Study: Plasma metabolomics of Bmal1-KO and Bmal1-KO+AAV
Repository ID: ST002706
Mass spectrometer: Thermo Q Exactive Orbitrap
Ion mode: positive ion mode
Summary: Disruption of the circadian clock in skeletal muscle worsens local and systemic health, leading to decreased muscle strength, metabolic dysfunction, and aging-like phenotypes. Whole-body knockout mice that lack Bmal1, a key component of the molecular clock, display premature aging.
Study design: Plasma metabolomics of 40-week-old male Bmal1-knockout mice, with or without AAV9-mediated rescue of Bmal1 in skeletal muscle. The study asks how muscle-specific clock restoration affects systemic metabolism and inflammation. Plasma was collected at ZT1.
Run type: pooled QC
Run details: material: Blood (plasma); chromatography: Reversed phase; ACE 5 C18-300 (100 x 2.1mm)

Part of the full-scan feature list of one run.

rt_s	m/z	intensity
767	256.263	2.2e5
767	602.446	3.2e4
767	285.205	6.8e4
768	272.221	2.9e4
769	209.189	5.9e4
769	81.521	2.6e5
769	198.185	6.6e4
769	558.420	3.6e4
770	241.227	7.1e4
770	283.262	3.3e4
770	323.255	3.2e4
771	81.521	2.5e5
771	244.226	5.2e4
771	514.394	4.0e4
771	186.185	5.4e4
772	81.521	3.3e5
772	123.049	4.7e4
773	219.195	9.8e4
773	470.367	4.3e4
773	236.221	4.2e4
773	277.177	4.6e4
774	214.252	2.7e5
774	460.269	3.2e4
774	339.154	3.1e4
774	415.210	1.2e5
774	437.192	9.5e4
774	432.237	9.4e4
774	453.166	7.3e4
774	208.098	5.7e4
775	299.257	4.9e4
775	281.246	4.7e4
775	339.250	3.1e4
775	230.210	5.0e4
775	426.341	4.6e4
775	229.216	4.4e4
776	223.063	7.4e4
776	332.118	2.9e4
776	297.082	5.2e4
777	337.074	8.3e4
777	226.951	6.0e4
777	382.315	7.7e4
779	230.247	2.8e5
779	81.521	2.6e5
780	244.226	6.7e4
780	249.182	9.4e4
781	338.289	1.9e5
781	321.262	1.2e5
781	244.154	1.6e5
781	156.110	3.1e4
781	293.208	2.9e4
781	83.086	1.2e5
781	271.226	3.6e4
782	251.163	1.2e5
782	299.219	8.3e4
783	277.236	2.5e5
783	294.263	1.9e5
783	231.158	6.6e4
785	81.521	3.0e5
785	265.179	9.8e4
785	287.221	1.4e5
785	166.098	1.3e5
785	339.250	4.3e4
785	299.257	1.0e5
785	281.246	6.1e4
785	317.267	3.5e4
786	233.210	3.0e5
786	250.237	6.4e4
786	255.193	1.7e5
786	149.132	8.3e4
787	81.521	2.2e5
787	111.522	3.0e4
788	233.190	8.7e4
789	195.122	5.1e4
789	170.056	2.1e5
789	378.211	9.4e4
789	269.258	7.3e4
789	208.071	3.4e4
790	281.172	7.6e4
792	457.204	4.2e4
792	257.210	1.1e5
792	225.221	4.9e4
792	162.076	4.1e4
792	452.248	3.9e4
793	179.106	2.5e5
793	252.195	8.1e4
794	307.187	4.1e4
794	81.521	2.8e5
794	209.153	2.4e5
795	228.268	2.8e4
795	302.232	3.6e4
796	239.127	3.0e5
796	295.190	8.6e4
796	299.221	4.0e4
796	217.122	4.5e4
796	317.171	3.9e4
796	520.338	3.8e4
797	196.151	4.1e4
798	249.148	7.8e4
798	284.221	3.3e4
800	324.286	4.1e4
800	118.065	2.8e4
800	179.143	5.5e4
801	105.034	5.1e4
801	198.157	3.9e4
801	81.521	2.5e5
801	253.179	2.3e5
802	247.226	2.8e4
802	572.436	3.4e4
803	255.231	4.9e4
804	258.278	2.0e5
805	241.179	9.1e4
805	303.154	2.9e4
805	147.065	3.2e5
805	111.044	1.6e5
805	281.172	1.5e5
805	211.109	1.4e5
805	98.984	9.0e4
805	289.153	5.8e4
806	155.046	5.6e4
806	528.409	3.5e4
806	318.299	7.7e4
806	315.195	3.9e4
807	81.521	2.4e5
808	484.383	4.1e4
808	352.305	2.9e4
808	129.070	3.2e4
809	378.211	1.2e5
809	383.166	9.6e4
809	193.122	7.6e4
809	399.142	3.5e4
810	143.143	1.0e5
810	81.521	2.3e5
810	200.200	1.3e5
811	244.226	3.8e4
811	228.205	3.6e4
811	308.279	7.3e4
811	279.206	6.3e4
811	291.252	6.2e4
811	440.357	3.9e4
812	149.059	1.5e5
812	178.567	7.6e4
812	121.028	6.6e4
812	118.065	4.7e4
813	301.237	5.1e4
814	81.521	2.0e5
814	396.331	7.0e4
814	85.102	4.7e4
815	378.211	1.1e5
816	286.236	3.8e4
816	291.192	2.8e4
816	247.226	1.5e5
816	269.209	1.4e5
816	107.070	9.1e4
817	264.252	5.2e4
817	81.521	2.1e5
818	211.169	2.8e5
818	352.305	1.3e5
818	355.224	3.9e4
818	335.278	7.5e4
819	249.183	8.0e4
819	181.064	3.1e4
820	279.158	3.3e5
820	167.033	2.7e5
820	81.521	2.0e5
821	337.103	2.9e5
821	308.279	1.1e5
821	291.252	1.1e5
822	149.059	3.0e5
822	197.189	1.9e5
822	81.521	1.7e5
822	315.122	1.2e5
822	225.148	1.1e5
822	332.148	7.3e4
823	430.887	3.6e4
823	163.148	1.0e5
823	271.226	9.3e4
824	421.231	2.7e5
824	313.235	3.8e4
824	437.206	3.2e4
824	496.338	1.4e5
824	259.262	5.9e4
824	300.289	3.9e4
825	104.107	9.6e4
826	81.521	1.8e5
826	247.226	1.3e5
827	264.253	4.1e4
827	239.236	5.7e4
828	270.205	3.4e4
828	81.521	1.8e5
828	240.231	1.3e5
829	311.055	5.0e4
829	422.760	4.3e4
830	261.242	4.5e4
830	170.096	3.8e4
830	251.127	3.7e4
830	265.215	4.5e4
830	419.315	3.6e4
831	195.137	4.4e4
832	81.521	1.7e5
834	263.198	3.9e4
834	242.219	2.9e4
834	251.069	1.1e5
834	325.143	7.1e4
834	347.124	1.4e5
834	258.242	1.1e5
835	197.096	3.8e4
836	267.194	7.7e4
836	221.116	5.7e4
837	410.346	3.1e4
837	423.176	3.3e4
838	260.200	8.1e4
838	444.331	4.8e4
839	688.519	5.3e4
840	193.158	6.8e4
840	366.321	5.3e4
840	349.293	3.1e4
841	371.100	1.6e5
841	223.063	8.6e4
841	149.044	3.2e4
841	89.507	1.4e5
841	167.055	3.8e4
841	315.252	3.1e4
841	406.137	3.1e4
841	389.110	2.3e5
841	411.092	1.6e5
841	190.071	5.0e4
841	165.982	3.4e4
841	427.066	3.0e4
842	297.082	1.0e5
842	266.149	3.8e4
842	644.492	1.2e5
842	119.085	7.0e4
842	400.305	6.8e4
842	84.064	1.9e5
842	81.521	1.8e5
842	252.195	1.4e5
842	137.059	1.1e5
842	137.096	1.1e5
843	209.153	2.4e5
843	284.161	1.8e5
843	266.210	1.7e5
843	259.109	1.5e5
843	147.080	8.8e4
843	191.593	4.0e4
843	498.399	3.5e4
844	241.215	1.9e5
844	272.257	5.4e4
844	412.776	4.1e4
845	600.466	3.2e5
845	305.267	9.1e4
845	356.278	8.0e4
845	322.294	7.9e4
846	237.184	1.1e5
846	299.257	2.9e4
847	325.142	6.9e4
847	87.056	5.2e4
848	200.200	4.0e4
848	293.173	3.9e4
849	269.258	4.4e4
849	539.414	4.3e4
850	202.143	3.0e4
850	89.507	2.0e5
851	327.077	1.4e5
851	410.346	3.5e4
852	84.064	1.3e5
852	225.184	8.3e4
852	495.388	6.0e4
853	81.521	1.4e5
854	157.158	6.8e4
854	271.144	6.3e4
854	285.242	4.0e4
855	249.184	2.1e5
855	81.521	1.5e5
855	295.226	4.7e4
855	89.507	2.5e5
855	283.224	9.2e4
855	121.086	5.1e4
855	366.321	4.1e4
855	261.242	1.7e5
855	278.268	3.5e4
856	451.362	7.4e4
856	473.343	4.0e4
857	283.174	4.0e4
858	293.174	4.3e4
858	242.283	1.1e5
859	277.179	2.0e5
859	203.106	8.4e4
859	299.161	6.7e4
859	315.135	4.8e4
859	308.221	3.9e4
859	322.294	7.1e4
859	322.236	3.6e4
859	305.267	6.2e4
860	214.188	6.8e4
860	211.205	6.6e4
861	429.318	1.1e5
861	195.174	1.5e5
861	407.335	1.1e5
861	239.148	8.6e4
861	361.220	4.0e4
862	383.202	3.3e4
862	430.321	3.1e4
862	259.190	1.7e5
862	281.172	5.4e4
863	129.055	3.0e4
864	89.507	3.0e5
864	161.096	6.9e4
864	163.075	1.2e5
864	365.134	3.5e4
864	343.153	3.5e4
865	261.242	1.3e5
865	278.268	5.1e4
865	363.309	3.1e5
865	195.122	2.1e5
865	385.291	8.2e4
865	295.226	3.9e4
866	253.142	3.7e4
866	281.258	1.0e5
867	269.246	1.7e5
867	291.229	3.0e4
867	272.257	2.9e4
867	746.557	3.7e4
868	286.273	3.5e4
868	177.163	5.4e4
869	421.160	3.3e4
869	600.466	3.4e4
870	341.265	9.7e4
870	702.533	4.3e4
870	251.200	4.1e4
871	215.082	3.8e4
871	286.236	3.5e4
872	205.194	6.0e4
872	829.552	1.3e5
872	658.508	7.7e4
873	255.231	1.4e5
873	414.320	3.7e4
873	556.440	5.2e4
873	108.023	3.9e4
874	242.247	3.7e4
876	614.482	1.7e5
876	119.085	6.6e4
877	370.294	5.9e4
877	107.070	1.4e5
877	103.050	4.3e4
877	119.013	3.2e4
878	277.179	1.5e5
879	273.184	9.5e4
879	262.143	6.2e4
879	366.138	4.6e4
879	297.289	4.5e4
881	118.065	4.4e4
881	207.174	7.5e4
881	319.283	2.1e5
881	553.429	3.0e4
882	365.134	1.9e5
882	90.507	1.4e5
882	331.339	7.9e4
882	205.194	7.4e4
882	360.179	1.6e5
882	105.033	6.7e4
882	326.267	4.1e4
883	330.335	3.4e5
883	279.231	3.4e4
883	389.267	1.2e5
883	824.551	3.9e4
883	828.549	2.3e5
883	830.561	8.0e4
884	297.240	9.9e4
884	509.403	5.5e4
884	327.200	2.8e4
884	130.521	7.7e4
885	177.127	4.2e4
885	390.271	3.5e4
886	371.257	4.3e4
887	239.200	4.7e4
887	627.533	4.5e4
887	286.310	4.7e4
887	270.278	3.6e4
887	730.534	1.1e5
887	770.564	4.4e4
887	84.062	3.8e4
887	405.739	3.3e4
887	664.455	3.1e4
887	860.612	3.0e4
887	854.567	1.1e5
887	223.096	1.1e5
887	744.545	7.2e4
887	299.257	5.6e4
887	768.592	4.1e4
887	831.567	3.9e4
887	599.501	3.4e4
887	357.300	3.3e4
887	418.746	3.2e4
888	754.532	3.2e4
888	732.550	1.2e5
888	465.377	1.2e5
888	430.747	5.6e4
888	794.604	2.8e4
888	663.452	6.9e4
888	745.551	3.2e4
